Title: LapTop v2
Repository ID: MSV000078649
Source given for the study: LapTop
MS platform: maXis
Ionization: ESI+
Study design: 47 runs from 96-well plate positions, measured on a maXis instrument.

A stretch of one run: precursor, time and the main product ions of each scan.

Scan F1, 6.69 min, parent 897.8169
{"masses": [103.035,132.136,156.129,215.064,221.173,239.110,265.136,321.223,324.242,349.261,431.289,432.690,451.307,551.452,569.448,581.453,585.456,632.518,641.572,660.534,665.609,714.985,755.679,852.764,893.798,894.722,894.795,895.789],
 "heights": [0.231,0.251,0.247,0.231,0.216,0.227,0.216,0.274,0.243,0.243,0.231,0.247,0.227,0.294,0.259,0.216,0.223,0.216,0.231,0.251,0.220,0.227,0.227,0.231,1.000,0.298,0.988,0.709]}

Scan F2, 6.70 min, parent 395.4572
{"masses": [91.069,95.101,103.074,105.088,107.105,115.075,117.092,119.108,129.096,130.101,131.108,133.124,143.111,145.129,147.143,156.122,157.130,159.147,171.149,173.166,175.177,185.170,199.185,200.191,211.191,255.254,275.322,289.343],
 "heights": [0.303,0.318,0.247,0.730,0.472,0.279,0.583,0.611,0.546,0.426,0.705,0.208,0.593,1.000,0.282,0.284,0.279,0.632,0.333,0.333,0.186,0.271,0.260,0.182,0.245,0.180,0.182,0.244]}

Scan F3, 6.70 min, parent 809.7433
{"masses": [125.121,138.125,184.109,203.219,204.111,239.134,261.171,265.236,272.228,287.039,294.218,359.279,445.363,467.391,533.480,543.467,567.445,691.895,693.959,805.667,806.609,806.683,807.519,807.671,807.759,807.918,808.175],
 "heights": [0.193,0.170,1.000,0.155,0.161,0.178,0.216,0.158,0.155,0.250,0.201,0.184,0.181,0.167,0.161,0.178,0.158,0.164,0.167,0.170,0.213,0.164,0.224,0.385,0.293,0.167,0.164]}

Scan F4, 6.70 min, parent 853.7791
{"masses": [53.002,141.175,151.080,162.156,184.103,201.169,225.156,227.168,233.130,240.178,244.257,272.198,346.725,389.375,403.378,503.400,508.342,508.409,511.431,655.494,673.580,692.601,759.082,795.639,828.008,850.664,851.693,851.745],
 "heights": [0.281,0.330,0.281,0.292,0.519,0.292,0.330,0.551,0.281,0.308,0.287,0.330,0.287,0.292,0.319,0.292,0.297,0.341,0.330,0.373,0.287,0.281,0.281,0.292,0.292,0.605,1.000,0.713]}

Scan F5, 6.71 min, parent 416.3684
{"masses": [111.136,160.146,166.928,184.108,187.139,189.175,195.157,199.093,207.185,210.189,213.065,223.167,231.176,236.249,257.236,259.214,290.329,291.343,314.334,316.262,319.324,333.233,351.328,353.355,398.322,413.287,413.405,414.417],
 "heights": [0.564,0.648,0.634,0.606,0.564,0.620,0.648,0.620,0.690,1.000,0.577,0.592,0.803,0.620,0.620,0.634,0.606,0.620,0.577,0.577,0.577,0.775,0.662,0.606,0.634,0.676,0.648,0.662]}

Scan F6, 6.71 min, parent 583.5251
{"masses": [120.122,127.099,145.094,163.107,172.887,200.189,211.139,267.205,289.198,325.718,361.245,391.379,430.457,464.358,478.400,485.356,520.424,538.433,547.930,580.465,580.505,581.464,581.499,581.977],
 "heights": [0.412,0.434,0.419,0.449,0.397,0.456,0.551,0.757,0.404,0.581,0.397,0.596,0.529,0.390,0.382,0.412,0.397,0.390,0.456,0.434,0.618,1.000,0.926,0.412]}

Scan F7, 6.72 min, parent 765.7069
{"masses": [107.080,125.093,126.103,135.157,142.018,146.095,149.169,163.159,216.255,269.902,289.228,319.341,355.421,422.395,423.352,435.399,492.429,507.431,536.162,554.175,607.552,615.600,679.681,761.701,762.688,762.738,763.752,763.991],
 "heights": [0.630,0.674,0.706,0.630,0.597,0.608,0.641,0.608,0.619,0.793,0.608,0.597,0.652,0.967,0.750,0.608,0.695,0.772,0.750,0.663,0.706,0.630,0.619,0.782,1.000,0.619,0.923,0.923]}

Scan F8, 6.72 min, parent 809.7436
{"masses": [105.099,125.040,131.130,163.190,175.161,184.127,205.159,211.187,229.241,245.241,292.267,295.309,296.306,329.279,353.340,365.266,370.327,483.454,496.475,540.462,563.520,793.962,795.781,800.065,803.286,805.760,806.726,807.749],
 "heights": [0.244,0.375,0.169,0.175,0.252,1.000,0.158,0.175,0.172,0.183,0.158,0.172,0.169,0.158,0.172,0.221,0.209,0.166,0.163,0.218,0.226,0.163,0.160,0.163,0.172,0.229,0.241,0.338]}

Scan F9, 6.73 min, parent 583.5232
{"masses": [102.063,162.155,175.203,179.161,185.065,209.178,244.003,269.269,297.212,311.952,331.342,380.360,383.337,390.303,398.363,457.196,460.753,465.440,466.440,501.509,547.512,557.530,580.506,580.842,581.459,581.519,581.573,581.898],
 "heights": [0.402,0.424,0.508,0.386,0.432,0.432,0.424,0.629,0.591,0.462,0.439,0.386,0.492,0.386,0.386,0.462,0.394,0.409,0.402,0.386,0.477,0.394,0.439,0.758,0.394,1.000,0.712,0.432]}

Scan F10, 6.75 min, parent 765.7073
{"masses": [90.865,111.100,142.972,143.139,163.148,165.163,181.153,189.138,197.179,209.188,211.151,227.175,231.189,353.290,396.808,453.355,487.418,497.438,548.559,589.573,593.517,671.933,733.275,762.685,762.739,763.666,764.124,765.715],
 "heights": [0.011,0.010,0.018,0.012,0.011,0.014,0.016,0.011,0.011,0.011,0.012,0.016,0.013,0.011,0.012,0.015,0.011,0.012,0.011,0.015,0.012,0.011,0.011,0.019,0.015,0.027,0.012,1.000]}

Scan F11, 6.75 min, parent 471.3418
{"masses": [91.074,107.110,109.088,116.089,117.100,123.146,125.089,142.973,144.975,145.141,147.152,151.117,165.166,182.019,185.177,208.150,231.290,284.253,300.850,315.307,367.375,377.306,391.372,392.371,425.444,452.371,469.422,471.348],
 "heights": [0.069,0.086,0.077,0.072,0.079,0.071,0.074,0.079,0.084,0.071,0.086,0.086,0.071,0.072,0.138,0.074,0.079,0.081,0.087,0.072,0.071,0.077,0.107,0.127,0.076,0.076,0.113,1.000]}

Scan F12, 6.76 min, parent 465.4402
{"masses": [103.075,121.128,122.899,129.113,145.070,150.985,157.156,171.159,173.168,177.145,200.205,239.168,239.251,250.220,253.161,257.259,265.149,271.255,334.275,349.318,369.329,383.391,413.903,427.304,442.110,448.480,463.444,465.445],
 "heights": [0.079,0.146,0.068,0.073,0.068,0.073,0.081,0.097,0.112,0.086,0.084,0.123,0.070,0.075,0.073,0.071,0.070,0.070,0.073,0.089,0.076,0.071,0.083,0.079,0.079,0.068,0.079,1.000]}

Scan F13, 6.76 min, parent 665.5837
{"masses": [227.182,245.199,255.183,267.220,319.285,387.328,411.400,477.426,478.421,479.448,493.476,514.034,521.446,618.540,635.544,645.578,646.887,647.207,647.575,650.832,661.899,662.233,662.501,662.574,662.607,662.932,663.071,663.580],
 "heights": [0.306,0.251,0.241,0.202,0.208,0.260,0.326,0.221,0.257,0.280,0.228,0.202,0.218,0.218,0.352,0.251,0.524,0.391,0.257,0.202,0.326,0.515,0.247,0.766,0.596,0.228,0.277,1.000]}

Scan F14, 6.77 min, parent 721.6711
{"masses": [105.092,110.094,121.126,136.152,184.103,184.142,211.195,227.161,237.146,251.166,377.300,412.848,435.374,441.294,466.417,493.413,533.475,535.441,547.460,651.407,675.545,686.575,687.507,701.560,704.588,718.547,718.614,719.578],
 "heights": [0.496,0.479,0.803,0.479,0.649,0.709,0.513,0.496,0.487,0.897,0.538,0.479,0.555,0.624,0.538,0.598,0.504,0.607,0.547,0.513,0.487,0.496,0.564,0.547,0.521,0.718,1.000,0.991]}

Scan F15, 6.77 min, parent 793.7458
{"masses": [112.085,126.075,184.108,187.144,227.230,245.151,277.152,290.208,323.312,407.335,465.420,471.326,475.422,505.424,521.448,646.509,722.637,723.639,745.110,753.608,768.621,769.629,769.951,774.124,777.662,790.632,791.382,791.661],
 "heights": [0.423,0.415,0.815,0.515,0.423,0.485,0.438,0.423,0.431,0.469,0.423,0.823,0.423,0.523,0.492,0.538,0.577,0.562,0.438,0.531,0.431,0.639,0.462,0.423,0.538,0.769,0.454,1.000]}

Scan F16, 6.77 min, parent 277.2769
{"masses": [83.108,89.924,94.020,94.084,97.989,106.081,107.086,107.107,130.915,132.080,134.080,135.088,137.000,150.080,151.090,152.095,157.090,166.113,194.035,202.156,236.135,242.977,261.187,263.233],
 "heights": [0.050,0.056,0.076,0.053,0.041,0.048,0.047,0.058,0.042,0.050,0.180,0.065,0.043,0.535,1.000,0.077,0.037,0.367,0.039,0.047,0.054,0.054,0.054,0.042]}

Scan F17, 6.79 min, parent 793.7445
{"masses": [139.098,147.147,184.108,197.166,203.176,337.274,389.328,447.381,461.428,465.429,475.411,485.439,505.433,507.402,515.383,621.536,680.590,790.636,790.675,791.633,791.706],
 "heights": [0.368,0.504,0.432,0.368,0.427,0.400,0.354,0.609,0.368,0.786,0.364,0.364,0.359,0.454,0.345,0.523,0.491,0.400,0.436,1.000,0.495]}

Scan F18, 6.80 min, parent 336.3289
{"masses": [66.913,77.907,93.087,108.079,109.083,110.118,119.929,127.069,127.165,136.141,137.149,147.812,149.120,150.123,151.127,165.146,171.941,187.145,194.119,194.149,195.126,196.131,209.155,224.172,224.223,225.175,226.173,297.886],
 "heights": [0.034,0.034,0.030,0.037,0.046,0.043,0.033,0.030,0.028,0.034,0.028,0.031,0.028,0.218,0.045,0.028,0.033,0.030,0.199,0.031,0.294,0.050,0.034,1.000,0.035,0.181,0.030,0.028]}

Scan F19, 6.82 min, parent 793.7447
{"masses": [124.841,184.120,265.188,373.326,389.341,505.462,509.395,516.380,563.496,659.596,754.647,790.760,791.691,791.792,792.097,793.744],
 "heights": [0.005,0.016,0.007,0.005,0.008,0.007,0.008,0.010,0.009,0.006,0.006,0.006,0.009,0.005,0.005,1.000]}

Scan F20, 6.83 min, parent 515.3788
{"masses": [123.107,142.969,147.153,211.116,239.283,243.125,257.214,259.275,265.204,301.244,335.217,344.248,391.372,393.262,395.397,397.359,398.369,399.372,411.396,412.472,430.397,430.438,435.408,439.389,442.850,455.422,513.466,515.378],
 "heights": [0.042,0.106,0.039,0.037,0.038,0.040,0.039,0.037,0.041,0.038,0.039,0.043,0.047,0.039,0.100,0.139,0.081,0.040,0.055,0.053,0.041,0.048,0.046,0.061,0.038,0.042,0.099,1.000]}

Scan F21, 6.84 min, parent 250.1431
{"masses": [52.070,66.982,99.046,103.079,109.100,112.932,128.098,133.830,151.094,152.099,155.088,157.922,176.107,177.111,177.135,178.120,179.096,182.833,201.087,201.115,201.236,202.117,203.122,204.130,205.133,207.132,232.134,233.139],
 "heights": [0.110,0.113,0.196,0.108,0.120,0.110,0.159,0.113,0.566,0.125,0.108,0.108,0.605,0.601,0.211,0.272,0.196,0.125,0.113,0.103,0.113,0.145,1.000,0.848,0.343,0.113,0.375,0.196]}

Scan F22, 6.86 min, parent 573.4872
{"masses": [124.099,157.136,163.102,174.179,201.119,245.162,251.209,261.155,261.198,303.250,351.356,363.281,382.371,429.344,439.336,491.422,526.928,548.857,549.425,557.909,569.967,570.474,571.455,571.511],
 "heights": [0.341,0.313,0.319,0.291,0.319,0.313,0.297,0.385,0.473,0.291,0.291,0.390,0.297,0.451,0.423,0.313,0.286,0.429,0.302,0.390,0.451,0.429,0.643,1.000]}

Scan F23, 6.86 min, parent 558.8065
{"masses": [147.096,177.149,199.798,239.136,261.195,277.193,283.217,287.176,296.083,319.285,329.277,368.229,439.424,443.354,479.421,479.490,480.427,525.427,525.945,538.738,555.393,555.467,555.901,556.394,556.465,556.786,556.908,556.968],
 "heights": [0.381,0.467,0.294,0.386,0.756,0.315,0.304,0.376,0.310,0.426,0.325,0.330,0.863,0.391,0.371,0.523,0.391,0.289,0.411,0.330,1.000,0.513,0.797,0.365,0.528,0.355,0.426,0.289]}

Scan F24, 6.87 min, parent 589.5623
{"masses": [115.078,126.087,155.138,161.129,169.130,177.149,195.140,202.192,205.169,219.125,239.122,251.117,291.244,291.275,297.306,310.973,315.222,317.230,387.318,391.292,411.442,420.388,475.458,557.434,587.448,587.492,587.545,587.791],
 "heights": [0.338,0.477,0.411,0.351,0.325,0.325,0.371,0.364,0.331,0.344,0.331,0.364,0.802,0.424,0.431,0.325,0.497,0.497,0.371,0.338,1.000,0.371,0.344,0.344,0.470,0.841,0.808,0.384]}

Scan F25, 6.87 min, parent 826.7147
{"masses": [153.889,171.129,178.148,193.153,367.262,397.277,482.456,497.461,499.459,512.340,531.429,541.400,555.444,586.538,671.549,681.546,683.983,695.235,709.598,778.612,807.994,820.854,823.582,823.725,823.998,824.623,824.707,825.203],
 "heights": [0.438,0.485,0.500,0.461,0.696,0.453,0.602,0.438,0.586,0.445,0.453,0.750,0.453,0.438,0.641,0.492,0.492,0.445,0.492,0.485,0.508,0.508,0.633,0.969,0.485,0.821,1.000,0.586]}

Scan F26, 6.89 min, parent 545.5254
{"masses": [109.123,124.096,140.064,177.122,197.907,209.117,235.176,261.193,282.193,296.056,313.323,319.293,335.323,339.711,376.275,377.394,396.260,408.422,502.829,511.943,543.418,543.500,543.564,543.610],
 "heights": [0.504,0.504,0.513,0.450,0.469,0.577,0.657,0.486,0.459,0.586,0.496,0.531,0.874,0.486,0.486,0.477,0.531,0.504,0.477,0.775,0.657,1.000,0.486,0.550]}

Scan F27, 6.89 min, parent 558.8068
{"masses": [46.948,197.177,221.266,227.176,229.191,232.179,261.196,313.333,319.281,333.240,401.431,403.374,439.424,468.412,479.433,479.490,480.427,492.996,503.485,543.464,548.364,555.405,555.459,555.508,555.905,556.428,556.488,557.106],
 "heights": [0.207,0.214,0.217,0.200,0.361,0.207,1.000,0.488,0.253,0.193,0.210,0.274,0.246,0.210,0.270,0.246,0.196,0.203,0.193,0.193,0.207,0.323,0.263,0.260,0.645,0.333,0.256,0.333]}

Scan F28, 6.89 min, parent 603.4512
{"masses": [135.137,142.969,146.134,155.107,195.100,221.115,239.131,265.156,272.999,315.262,325.272,389.327,391.357,395.404,429.793,439.420,445.388,447.375,479.419,483.459,487.425,500.518,523.451,524.473,600.566,601.455,601.501,601.555],
 "heights": [0.179,0.456,0.148,0.163,0.184,0.272,0.238,0.189,0.174,0.174,0.194,0.199,0.155,0.233,0.153,0.192,0.176,0.331,0.212,1.000,0.215,0.150,0.357,0.150,0.228,0.174,0.575,0.254]}

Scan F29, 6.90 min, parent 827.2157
{"masses": [160.050,195.136,271.224,365.065,397.889,425.371,471.387,473.401,485.381,533.373,543.437,623.499,670.594,760.629,771.635,793.148,797.662,804.744,805.991,823.165,823.601,823.684,823.719,824.609,824.700,824.738,825.625,825.694],
 "heights": [0.228,0.324,0.213,0.217,0.265,0.438,0.316,0.382,0.279,0.261,0.254,0.217,0.213,0.221,0.287,0.316,0.243,0.232,0.217,0.290,0.930,0.327,0.783,0.654,0.621,0.629,0.294,1.000]}

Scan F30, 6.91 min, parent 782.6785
{"masses": [116.091,125.034,155.131,159.933,188.148,197.159,201.197,243.208,255.225,285.175,371.303,378.326,421.329,423.396,425.374,429.385,589.051,654.543,765.653,775.050,779.573,779.661,780.323,780.562,780.658],
 "heights": [0.172,0.172,0.178,0.181,0.205,0.175,0.208,0.190,0.193,0.223,0.217,0.172,0.205,0.196,0.298,0.238,0.232,0.172,0.172,0.187,1.000,0.605,0.178,0.635,0.367]}

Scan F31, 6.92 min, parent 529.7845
{"masses": [95.071,157.093,173.125,181.126,203.958,221.190,233.159,234.158,258.073,287.239,313.267,313.340,319.279,321.295,322.302,323.318,337.295,344.312,347.270,397.340,398.349,504.016,509.797,516.165,526.498,527.161,527.429,527.496],
 "heights": [0.439,0.455,0.463,0.488,0.529,0.529,1.000,0.651,0.496,0.520,0.610,0.691,0.480,0.520,0.463,0.667,0.480,0.439,0.455,0.992,0.463,0.512,0.561,0.504,0.496,0.683,0.512,0.626]}

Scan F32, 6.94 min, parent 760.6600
{"masses": [184.134,213.211,221.152,275.237,277.257,373.241,421.312,449.373,647.988,659.376,677.574,678.575,681.478,691.454,692.457,693.496,716.869,717.543,745.533,745.799,757.538,757.590,758.089,758.215,758.542,758.598],
 "heights": [0.273,0.269,0.269,0.406,0.329,0.273,0.265,0.389,0.261,0.355,0.385,0.538,0.261,1.000,0.607,0.342,0.261,0.346,0.261,0.273,0.598,0.320,0.522,0.278,0.478,0.838]}

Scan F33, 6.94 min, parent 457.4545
{"masses": [97.113,98.995,107.097,123.133,127.047,130.091,149.111,159.145,162.157,163.106,163.131,165.855,173.108,175.174,191.205,199.055,215.210,221.244,229.224,257.153,267.094,278.702,282.269,296.294,313.311,353.150,368.313,395.429],
 "heights": [0.592,0.631,0.553,0.710,0.710,0.618,0.671,0.579,0.618,0.579,0.553,0.671,0.644,1.000,0.618,0.671,0.684,0.592,0.579,0.605,0.553,0.776,0.618,0.644,0.566,0.644,0.566,0.697]}

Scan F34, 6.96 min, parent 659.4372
{"masses": [121.123,133.120,138.939,173.176,174.170,180.162,185.166,221.227,271.203,295.205,299.174,317.224,322.253,323.228,325.325,333.225,333.264,361.260,382.316,409.401,425.421,439.389,449.340,493.336,636.176,656.496,657.495,657.565],
 "heights": [0.448,0.414,0.261,0.266,0.370,0.276,0.256,0.261,0.291,0.394,0.296,0.320,0.276,0.266,0.261,0.276,0.399,0.276,0.271,0.291,0.433,0.276,0.271,0.256,0.330,0.310,0.414,1.000]}

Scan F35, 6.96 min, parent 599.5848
{"masses": [91.070,93.084,105.092,107.114,109.120,117.087,118.908,131.104,137.012,159.148,161.083,183.131,211.123,215.106,224.138,243.103,263.197,293.138,341.127,346.403,409.336,436.252,458.100,475.400,487.416,503.408,596.502,597.496],
 "heights": [0.472,0.433,0.410,0.740,0.417,0.441,0.425,0.543,0.488,0.433,0.410,0.433,0.433,0.441,0.417,0.425,0.449,0.433,0.433,0.425,0.457,0.441,0.449,0.677,0.465,0.803,0.779,1.000]}

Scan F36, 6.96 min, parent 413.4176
{"masses": [105.090,106.094,107.105,109.122,119.101,135.140,143.107,148.158,149.126,159.145,160.155,178.995,195.152,197.107,207.154,233.268,239.080,245.067,262.304,275.322,283.304,296.303,299.275,315.001,351.146,366.198,373.325,374.329],
 "heights": [0.370,0.520,1.000,0.520,0.650,0.380,0.450,0.580,0.410,0.480,0.400,0.520,0.400,0.410,0.500,0.490,0.420,0.440,0.600,0.380,0.380,0.410,0.390,0.360,0.470,0.360,0.360,0.500]}

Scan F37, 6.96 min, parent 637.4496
{"masses": [115.073,124.099,147.139,148.145,161.176,175.042,187.140,197.160,199.184,221.075,230.920,293.225,313.160,337.078,337.149,338.087,393.146,469.194,525.266,581.337,582.340,583.336,583.365,583.447,593.108,620.539,634.521,635.525],
 "heights": [0.131,0.133,0.358,0.163,0.131,0.119,0.106,0.112,0.108,0.173,0.125,0.135,0.135,0.808,0.154,0.371,0.773,0.217,0.365,1.000,0.289,0.119,0.161,0.125,0.113,0.142,0.117,0.496]}

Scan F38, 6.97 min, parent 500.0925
{"masses": [125.125,151.177,152.051,164.161,171.127,207.134,226.991,227.156,238.819,245.235,271.177,283.154,311.303,324.212,381.273,381.341,382.348,424.356,444.381,465.422,467.378,471.026,472.409,480.425,481.433,496.905,497.440,498.444],
 "heights": [0.141,0.141,0.202,0.141,0.209,0.144,0.173,0.196,0.141,0.147,0.152,0.141,0.141,0.165,0.147,0.466,0.173,0.194,0.233,0.154,0.144,0.181,0.144,0.191,0.285,0.241,1.000,0.686]}

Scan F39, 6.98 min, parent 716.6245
{"masses": [325.343,369.375,633.591,634.587,647.588,650.882,675.630,713.086,713.608,714.125,714.622,716.614],
 "heights": [0.008,0.006,0.006,0.006,0.007,0.005,0.005,0.009,0.014,0.008,0.007,1.000]}

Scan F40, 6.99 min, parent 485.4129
{"masses": [122.134,161.164,171.014,177.172,191.229,201.137,233.219,233.243,245.197,300.326,319.279,335.318,344.299,367.378,372.787,376.255,443.414,467.449,469.440,481.927,482.425,482.472,482.723,483.402,483.484,485.410],
 "heights": [0.133,0.128,0.136,0.123,0.128,0.138,0.131,0.136,0.164,0.151,0.126,0.138,0.126,0.185,0.149,0.126,0.197,0.169,0.133,0.128,0.177,0.149,0.182,0.197,0.305,1.000]}

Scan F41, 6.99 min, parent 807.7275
{"masses": [107.070,163.149,184.110,213.210,259.301,261.210,357.219,419.348,508.428,536.107,547.997,551.415,551.477,552.426,661.140,690.226,714.234,718.124,718.775,735.539,736.553,739.111,739.612,804.661,804.678,805.678,805.728,805.736],
 "heights": [0.339,0.407,0.401,0.322,0.373,0.328,0.401,0.384,0.509,0.322,0.339,1.000,0.412,0.396,0.362,0.418,0.356,0.322,0.333,0.367,0.390,0.328,0.480,0.604,0.401,0.373,0.537,0.537]}

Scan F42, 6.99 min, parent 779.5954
{"masses": [98.081,107.105,151.063,154.870,199.155,203.218,309.185,351.279,360.291,416.308,426.415,435.426,437.389,450.751,485.409,588.087,640.639,651.857,659.608,660.609,694.605,695.098,696.093,712.710,716.621,747.141,775.647,777.654],
 "heights": [0.224,0.244,0.240,0.252,0.224,0.232,0.252,0.272,0.220,0.224,0.291,0.272,0.283,0.224,0.311,0.232,0.248,0.248,1.000,0.449,0.366,0.228,0.276,0.217,0.350,0.232,0.256,0.512]}

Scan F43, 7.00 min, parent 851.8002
{"masses": [447.389,849.741,851.796],
 "heights": [0.006,0.008,1.000]}

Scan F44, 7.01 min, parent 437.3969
{"masses": [68.003,121.128,125.071,133.132,137.124,139.118,175.202,179.178,183.177,195.175,199.204,212.180,219.189,222.193,236.224,261.276,267.218,275.021,281.279,307.801,320.254,322.168,330.777,363.249,367.369,412.659,435.384,437.396],
 "heights": [0.020,0.020,0.021,0.034,0.024,0.023,0.023,0.021,0.026,0.021,0.024,0.021,0.025,0.027,0.026,0.023,0.023,0.026,0.021,0.033,0.023,0.021,0.022,0.025,0.023,0.026,0.053,1.000]}

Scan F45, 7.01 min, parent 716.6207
{"masses": [135.131,144.106,227.183,291.246,305.266,365.216,462.444,475.180,509.513,599.494,621.593,633.580,650.563,651.057,651.563,654.046,657.555,672.582,673.078,673.596,680.562,681.079,694.092,696.063,713.620,714.627,715.081,716.619],
 "heights": [0.034,0.033,0.053,0.033,0.033,0.032,0.033,0.034,0.042,0.034,0.033,0.038,0.053,0.045,0.056,0.043,0.034,0.067,0.106,0.074,0.060,0.074,0.034,0.033,0.090,0.083,0.034,1.000]}

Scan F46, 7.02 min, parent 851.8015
{"masses": [135.136,184.099,211.172,427.249,475.389,563.484,672.549,673.063,673.570,775.690,847.711,848.676,849.661,849.727],
 "heights": [0.418,0.342,0.369,0.338,0.356,0.582,0.951,1.000,0.524,0.502,0.471,0.427,0.475,0.529]}

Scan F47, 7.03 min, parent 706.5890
{"masses": [164.129,244.214,273.213,275.257,319.261,365.216,606.487,622.913,628.505,636.275,650.544,651.048,655.978,671.575,672.066,672.558,673.061,673.564,674.067,674.563,683.195,696.049,702.589,703.518,703.577,703.595,704.595,706.597],
 "heights": [0.038,0.035,0.033,0.038,0.032,0.070,0.036,0.033,0.046,0.033,0.054,0.046,0.033,0.048,0.035,1.000,0.618,0.171,0.111,0.046,0.033,0.035,0.049,0.036,0.119,0.087,0.066,0.160]}

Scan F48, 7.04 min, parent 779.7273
{"masses": [47.025,109.091,143.115,146.118,151.091,153.099,169.101,195.115,244.270,266.158,313.324,323.246,371.039,391.190,441.393,599.400,613.499,628.489,636.516,650.529,671.563,691.628,694.110,737.071,738.622,746.778,775.643,777.672],
 "heights": [0.558,0.606,0.644,0.538,0.558,0.519,0.529,0.567,0.529,0.519,0.702,0.596,0.529,0.654,0.663,0.510,0.625,0.538,0.567,0.558,0.519,0.827,0.711,0.644,0.529,0.519,0.760,1.000]}

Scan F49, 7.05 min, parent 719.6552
{"masses": [109.132,121.086,165.109,171.135,202.207,209.911,233.130,272.227,307.242,311.256,325.276,335.334,361.289,377.364,378.249,383.332,417.306,443.880,463.359,650.563,651.061,651.561,714.518,716.618,717.092,717.130,717.638,719.649],
 "heights": [0.019,0.019,0.019,0.019,0.016,0.016,0.016,0.017,0.016,0.018,0.025,0.018,0.018,0.016,0.018,0.016,0.023,0.018,0.037,0.091,0.047,0.027,0.019,0.035,0.017,0.022,0.033,1.000]}

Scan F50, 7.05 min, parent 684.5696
{"masses": [166.120,259.161,321.075,335.294,339.256,365.222,401.312,553.463,590.513,592.160,625.530,628.545,629.057,629.099,629.538,646.200,650.561,650.824,651.064,651.422,651.564,652.065,652.569,658.565,661.561,680.545,681.577,682.620],
 "heights": [0.040,0.028,0.026,0.032,0.025,0.061,0.025,0.030,0.030,0.038,0.025,0.057,0.025,0.033,0.030,0.028,1.000,0.036,0.642,0.030,0.206,0.070,0.032,0.027,0.032,0.026,0.072,0.042]}

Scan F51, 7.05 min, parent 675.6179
{"masses": [171.096,184.116,213.176,217.240,223.213,229.255,270.206,279.207,365.221,419.314,442.130,445.379,606.530,607.026,631.858,632.568,636.019,651.879,661.580,671.594,672.580,673.082,673.208,673.505,673.587,673.922,674.074,675.612],
 "heights": [0.006,0.008,0.006,0.007,0.006,0.007,0.006,0.006,0.008,0.018,0.007,0.006,0.015,0.008,0.006,0.008,0.006,0.006,0.012,0.011,0.078,0.045,0.010,0.010,0.073,0.007,0.028,1.000]}
